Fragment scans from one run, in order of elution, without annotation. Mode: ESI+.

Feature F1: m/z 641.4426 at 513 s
strong (>30%): 641.444
weak (<5%): 337.110 325.203 639.393 638.938 639.449 117.094

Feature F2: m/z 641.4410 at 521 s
strong (>30%): 641.442
medium (5-30%): 325.205 337.105
weak (<5%): 326.199

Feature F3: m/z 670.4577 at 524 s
strong (>30%): 670.464
medium (5-30%): 667.416 667.509
weak (<5%): 668.427 337.119 668.530 325.199

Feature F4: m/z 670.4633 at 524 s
strong (>30%): 670.464
medium (5-30%): 667.408
weak (<5%): 668.406 365.144 667.495 668.516 337.108

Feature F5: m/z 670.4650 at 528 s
strong (>30%): 670.465
weak (<5%): 407.215 505.344 337.110 667.406 447.302 668.408 667.528 117.093 387.245

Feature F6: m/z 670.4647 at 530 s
strong (>30%): 670.464
weak (<5%): 667.414 407.210 365.138 668.510 563.386 389.258 667.526 175.134

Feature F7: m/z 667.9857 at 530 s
strong (>30%): 337.115 389.255 665.500 365.137 407.213

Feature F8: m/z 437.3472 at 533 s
strong (>30%): 437.348
weak (<5%): 287.243 95.087 423.370 233.190 135.121 177.167 149.095 107.088 189.167 235.173 205.200 109.104 135.083 161.133

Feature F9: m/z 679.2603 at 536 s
strong (>30%): 365.141 337.109
medium (5-30%): 366.146 338.114

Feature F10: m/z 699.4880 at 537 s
strong (>30%): 699.486
weak (<5%): 337.109 117.092

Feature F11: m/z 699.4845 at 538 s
strong (>30%): 699.485
weak (<5%): 337.113 505.340 175.134 447.301 621.424

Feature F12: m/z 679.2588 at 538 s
strong (>30%): 365.140 337.109
medium (5-30%): 366.145 338.112
weak (<5%): 175.134 117.092 367.149

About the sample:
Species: Homo sapiens
Instrument: maXis
Preparation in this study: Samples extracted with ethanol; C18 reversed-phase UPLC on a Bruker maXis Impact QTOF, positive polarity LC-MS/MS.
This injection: material: skin swab; method: C18 RP-UPLC maXis Impact positive mode; clinical group: healthy late preterm infant
Tags: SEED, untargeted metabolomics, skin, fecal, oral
